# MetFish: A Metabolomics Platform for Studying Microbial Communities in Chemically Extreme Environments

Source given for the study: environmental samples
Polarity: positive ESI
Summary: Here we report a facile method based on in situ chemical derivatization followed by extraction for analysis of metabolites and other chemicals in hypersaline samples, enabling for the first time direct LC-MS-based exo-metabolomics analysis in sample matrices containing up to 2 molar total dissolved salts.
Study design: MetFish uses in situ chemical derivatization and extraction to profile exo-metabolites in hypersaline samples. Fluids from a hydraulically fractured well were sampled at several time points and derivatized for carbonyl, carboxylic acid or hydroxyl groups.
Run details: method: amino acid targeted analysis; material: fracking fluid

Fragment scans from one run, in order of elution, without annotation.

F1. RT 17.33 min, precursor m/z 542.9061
[88.022, 31],[171.105, 8],[174.092, 6],[186.092, 37],[187.095, 4],[201.942, 12],[302.918, 100],[303.920, 5],[348.115, 9],[390.080, 5]

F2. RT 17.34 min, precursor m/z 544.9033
[88.022, 44],[171.105, 9],[174.092, 6],[186.092, 46],[187.095, 7],[203.940, 10],[302.918, 36],[303.920, 9],[304.915, 100],[348.115, 9]

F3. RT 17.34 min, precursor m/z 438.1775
[113.080, 81],[130.114, 8],[159.125, 100],[170.097, 29],[171.105, 40],[174.092, 22],[186.092, 26],[234.059, 14],[235.066, 28],[263.070, 35]

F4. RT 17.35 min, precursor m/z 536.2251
[171.104, 22],[174.092, 25],[186.092, 100],[187.095, 15],[303.116, 18],[348.115, 21],[349.122, 30],[359.097, 18],[390.080, 61],[391.087, 37]

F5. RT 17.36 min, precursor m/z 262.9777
[88.022, 22],[122.010, 5],[142.984, 100],[170.097, 7],[171.105, 68],[186.092, 85],[193.940, 9],[220.079, 4],[248.927, 7],[262.978, 5]

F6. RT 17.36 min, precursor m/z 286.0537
[88.022, 85],[97.065, 3],[119.994, 100],[123.081, 3],[124.022, 3],[195.938, 5],[196.113, 4],[239.155, 10],[240.102, 3],[240.157, 3]

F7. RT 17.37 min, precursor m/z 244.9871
[88.022, 100],[89.026, 23],[90.018, 71],[91.021, 8],[119.994, 26],[120.999, 7],[121.990, 62],[122.994, 9],[123.985, 12],[226.180, 5]

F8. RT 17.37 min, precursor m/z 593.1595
[88.022, 100],[90.018, 30],[119.994, 30],[170.097, 22],[171.104, 29],[174.092, 41],[186.092, 88],[234.059, 25],[308.127, 23],[355.136, 37]

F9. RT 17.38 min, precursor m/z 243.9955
[88.022, 100],[89.026, 7],[90.018, 39],[91.021, 2],[119.994, 39],[120.997, 3],[121.990, 44],[122.994, 2]

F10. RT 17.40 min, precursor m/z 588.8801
[88.022, 100],[119.994, 39],[170.097, 17],[171.104, 11],[174.092, 8],[186.091, 8],[195.938, 7],[234.059, 10],[303.117, 12],[349.122, 25]

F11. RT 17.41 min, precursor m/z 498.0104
[88.022, 100],[119.994, 50],[151.966, 23],[171.105, 4],[186.092, 8],[195.938, 6],[240.996, 3]

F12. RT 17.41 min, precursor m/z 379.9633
[57.071, 3],[88.022, 100],[89.026, 2],[90.018, 2],[116.053, 6],[119.994, 26],[151.966, 27],[172.116, 3]

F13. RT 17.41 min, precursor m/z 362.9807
[88.022, 100],[90.018, 22],[151.966, 63],[153.962, 70],[170.097, 39],[171.104, 17],[174.092, 22],[186.092, 60],[284.116, 18],[348.078, 41]

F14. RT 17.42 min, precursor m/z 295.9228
[88.022, 60],[123.081, 8],[160.959, 13],[176.937, 20],[178.970, 11],[194.947, 47],[219.979, 74],[220.980, 5],[237.989, 6],[295.923, 100]

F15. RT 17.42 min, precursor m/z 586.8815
[88.022, 100],[114.055, 15],[170.097, 19],[171.104, 14],[174.092, 12],[186.092, 17],[227.907, 15],[303.117, 18],[346.893, 42],[349.122, 28]

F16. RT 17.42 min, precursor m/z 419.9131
[88.022, 29],[119.994, 6],[171.104, 4],[186.092, 16],[250.077, 14],[251.085, 14],[297.923, 23],[298.924, 10],[299.919, 100],[300.920, 9]

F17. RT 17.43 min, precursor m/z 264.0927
[142.984, 14],[144.979, 8],[157.089, 10],[171.104, 53],[172.076, 12],[186.092, 43],[193.939, 26],[248.927, 18],[250.077, 100],[264.094, 30]

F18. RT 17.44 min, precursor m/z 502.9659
[88.022, 27],[90.018, 6],[119.994, 9],[142.984, 100],[170.097, 4],[171.104, 5],[174.092, 6],[186.092, 12],[262.978, 20],[487.152, 5]

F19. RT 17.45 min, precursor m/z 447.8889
[88.022, 54],[171.104, 7],[174.092, 9],[194.947, 8],[219.979, 23],[263.951, 93],[294.926, 13],[295.923, 100],[296.924, 10],[328.975, 12]

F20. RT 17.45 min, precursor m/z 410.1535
[88.022, 6],[131.073, 10],[171.104, 6],[174.092, 6],[186.092, 6],[236.062, 52],[237.062, 8],[251.085, 100],[252.086, 17],[261.069, 22]

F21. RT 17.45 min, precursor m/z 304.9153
[88.022, 100],[89.026, 5],[90.018, 7],[171.101, 4],[174.092, 9],[175.095, 9],[201.942, 5],[203.940, 20],[235.062, 7],[304.915, 45]

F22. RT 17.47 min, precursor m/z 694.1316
[119.994, 21],[372.184, 11],[433.122, 13],[472.146, 12],[473.154, 14],[501.173, 27],[502.180, 16],[516.196, 11],[517.204, 100],[536.108, 17]

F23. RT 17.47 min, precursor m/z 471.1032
[88.022, 26],[119.994, 11],[170.097, 17],[171.104, 72],[174.092, 19],[186.092, 100],[187.095, 12],[203.094, 18],[348.114, 13],[471.105, 22]

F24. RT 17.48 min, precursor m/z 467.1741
[88.022, 31],[119.994, 16],[156.088, 20],[170.097, 33],[171.105, 62],[174.092, 18],[186.092, 100],[187.115, 13],[236.074, 10],[348.114, 29]

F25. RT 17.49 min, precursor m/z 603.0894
[88.022, 100],[119.994, 45],[171.104, 7],[174.091, 8],[186.092, 22],[348.079, 10],[363.101, 55],[374.109, 8],[375.115, 7],[419.167, 17]

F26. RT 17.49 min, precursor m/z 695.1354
[119.994, 19],[433.122, 10],[472.146, 14],[473.153, 17],[488.165, 10],[501.173, 14],[502.179, 15],[517.204, 100],[518.207, 18],[536.108, 16]

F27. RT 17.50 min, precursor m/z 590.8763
[88.022, 100],[90.018, 13],[119.994, 32],[170.097, 13],[171.104, 10],[186.092, 8],[234.059, 8],[303.117, 9],[349.122, 12],[350.125, 8]

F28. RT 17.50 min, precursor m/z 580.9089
[88.022, 100],[119.994, 24],[186.092, 15],[219.979, 15],[263.951, 27],[279.946, 29],[295.923, 12],[341.159, 11],[369.161, 9],[433.122, 17]

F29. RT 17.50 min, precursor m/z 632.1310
[88.022, 100],[119.994, 44],[157.076, 5],[170.097, 5],[171.105, 5],[174.092, 12],[186.092, 17],[195.938, 5],[261.069, 31],[392.143, 8]

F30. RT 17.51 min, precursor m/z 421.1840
[88.022, 14],[141.100, 7],[174.092, 8],[236.062, 27],[251.085, 100],[252.086, 17],[262.073, 20],[299.919, 16],[300.920, 16],[301.916, 26]

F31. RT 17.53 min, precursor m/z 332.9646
[88.022, 12],[119.994, 4],[157.089, 6],[166.986, 51],[171.105, 21],[172.076, 45],[186.092, 100],[263.085, 3],[306.140, 5],[332.965, 36]

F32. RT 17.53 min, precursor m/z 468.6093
[88.022, 31],[119.994, 19],[170.097, 13],[171.105, 62],[172.108, 8],[186.092, 100],[187.095, 13],[236.075, 10],[307.076, 13],[348.115, 30]

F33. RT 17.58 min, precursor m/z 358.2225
[72.045, 5],[75.076, 4],[88.022, 79],[90.095, 4],[119.994, 17],[151.966, 100],[174.092, 10],[186.092, 12],[247.974, 5],[263.951, 4]

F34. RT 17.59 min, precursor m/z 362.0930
[88.022, 100],[90.018, 17],[151.966, 84],[153.962, 75],[170.097, 48],[171.104, 13],[174.092, 27],[186.092, 25],[234.058, 21],[348.078, 33]

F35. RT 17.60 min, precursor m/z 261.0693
[88.022, 17],[89.026, 1],[90.018, 2],[95.086, 1],[119.994, 8],[121.990, 2],[122.010, 2],[151.966, 1],[174.092, 1],[261.070, 100]

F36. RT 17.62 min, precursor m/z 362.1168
[88.022, 100],[90.018, 21],[151.966, 77],[153.962, 72],[170.097, 84],[171.104, 22],[174.092, 37],[186.092, 38],[234.059, 27],[348.078, 56]

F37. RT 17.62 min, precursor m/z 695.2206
[119.994, 16],[186.092, 12],[433.123, 12],[472.145, 13],[473.153, 17],[502.179, 15],[516.196, 11],[517.204, 100],[518.207, 18],[536.108, 18]

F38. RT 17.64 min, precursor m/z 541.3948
[88.022, 37],[115.076, 4],[117.092, 33],[155.060, 4],[166.986, 10],[175.133, 4],[186.092, 8],[201.942, 11],[302.918, 100],[478.186, 8]

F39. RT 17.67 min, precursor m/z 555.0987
[88.022, 3],[117.058, 6],[155.061, 59],[156.064, 2],[166.986, 100],[167.989, 4],[186.092, 3],[288.060, 2],[321.039, 12]

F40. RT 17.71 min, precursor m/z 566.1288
[88.022, 4],[126.082, 6],[165.088, 5],[166.091, 59],[166.986, 100],[167.088, 2],[167.989, 5],[186.092, 3],[331.064, 2],[332.070, 11]

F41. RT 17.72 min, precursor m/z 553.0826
[271.054, 10],[308.118, 11],[320.031, 11],[322.134, 15],[323.142, 59],[386.096, 44],[387.104, 100],[388.107, 16],[405.091, 27],[406.093, 14]

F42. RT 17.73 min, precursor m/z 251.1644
[170.097, 5],[171.104, 7],[236.062, 100],[237.063, 14]

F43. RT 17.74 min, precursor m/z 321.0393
[88.022, 8],[155.061, 100],[156.064, 6],[166.986, 74],[170.097, 8],[171.105, 8],[172.076, 10],[174.092, 10],[186.092, 19],[305.105, 8]

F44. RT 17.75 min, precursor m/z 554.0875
[117.058, 6],[155.061, 51],[166.986, 100],[320.031, 6],[321.039, 33],[323.142, 12],[324.144, 5],[386.096, 7],[387.103, 18],[388.106, 8]

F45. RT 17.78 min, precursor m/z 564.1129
[165.088, 19],[166.986, 50],[174.092, 13],[319.149, 12],[331.065, 22],[333.166, 16],[334.173, 62],[397.127, 47],[398.135, 100],[399.135, 12]

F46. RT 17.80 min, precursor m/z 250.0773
[143.073, 2],[170.097, 4],[171.091, 6],[171.105, 6],[185.108, 5],[236.062, 100],[250.077, 67]

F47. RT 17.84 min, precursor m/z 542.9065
[88.022, 33],[117.092, 6],[155.061, 12],[166.986, 26],[186.092, 3],[201.942, 13],[302.918, 100],[303.920, 6],[321.039, 4],[478.185, 3]

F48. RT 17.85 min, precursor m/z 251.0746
[170.097, 6],[171.091, 5],[171.104, 7],[185.108, 4],[236.062, 100],[237.063, 13],[249.070, 3]

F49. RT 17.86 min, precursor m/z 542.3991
[88.022, 28],[117.091, 10],[155.061, 12],[166.986, 23],[186.092, 8],[201.942, 12],[302.918, 100],[303.920, 3],[321.039, 5],[478.185, 4]

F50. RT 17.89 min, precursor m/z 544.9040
[88.022, 86],[171.104, 8],[174.092, 10],[186.092, 36],[201.942, 10],[203.940, 16],[302.918, 34],[303.919, 8],[304.915, 100],[305.918, 6]

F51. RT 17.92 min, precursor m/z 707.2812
[170.097, 20],[171.104, 12],[174.092, 16],[186.092, 21],[234.059, 12],[351.138, 100],[352.141, 14],[356.146, 9],[357.152, 100],[358.154, 9]

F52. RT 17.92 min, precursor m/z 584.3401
[77.092, 14],[170.097, 12],[171.105, 9],[172.076, 12],[174.092, 25],[186.092, 32],[234.059, 10],[342.128, 9],[357.152, 100],[520.138, 11]

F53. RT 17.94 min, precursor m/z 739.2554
[104.054, 13],[170.097, 54],[171.104, 28],[174.092, 44],[186.092, 48],[234.059, 25],[235.066, 13],[252.069, 20],[351.138, 29],[357.152, 100]

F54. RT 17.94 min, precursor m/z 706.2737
[170.097, 19],[171.105, 23],[174.092, 16],[186.092, 51],[234.059, 11],[350.130, 18],[351.138, 100],[356.146, 29],[357.151, 90],[525.233, 9]

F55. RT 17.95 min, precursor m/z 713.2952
[77.092, 13],[170.097, 20],[171.104, 12],[174.092, 17],[186.092, 25],[234.059, 10],[342.128, 9],[357.152, 100],[358.155, 9],[463.252, 13]

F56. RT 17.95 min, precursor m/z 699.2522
[171.104, 33],[186.092, 75],[236.038, 31],[350.130, 33],[351.138, 79],[357.083, 21],[357.152, 34],[475.169, 24],[519.220, 100],[520.223, 25]

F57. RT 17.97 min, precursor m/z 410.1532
[131.073, 18],[170.097, 10],[171.104, 8],[174.092, 4],[236.062, 30],[250.077, 6],[251.085, 100],[252.086, 10],[261.069, 22],[278.072, 5]

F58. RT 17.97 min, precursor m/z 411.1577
[131.074, 11],[170.097, 10],[171.104, 10],[236.062, 73],[237.062, 26],[251.085, 100],[252.086, 45],[253.082, 6],[261.069, 22],[262.070, 10]

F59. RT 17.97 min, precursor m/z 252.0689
[170.097, 10],[171.105, 15],[172.109, 2],[174.092, 3],[186.105, 1],[236.062, 45],[237.047, 24],[237.064, 7],[238.053, 3],[252.067, 100]

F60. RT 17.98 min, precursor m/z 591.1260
[88.022, 100],[90.018, 6],[119.994, 33],[170.097, 7],[171.105, 11],[174.092, 12],[186.092, 40],[187.096, 6],[235.066, 8],[351.138, 28]
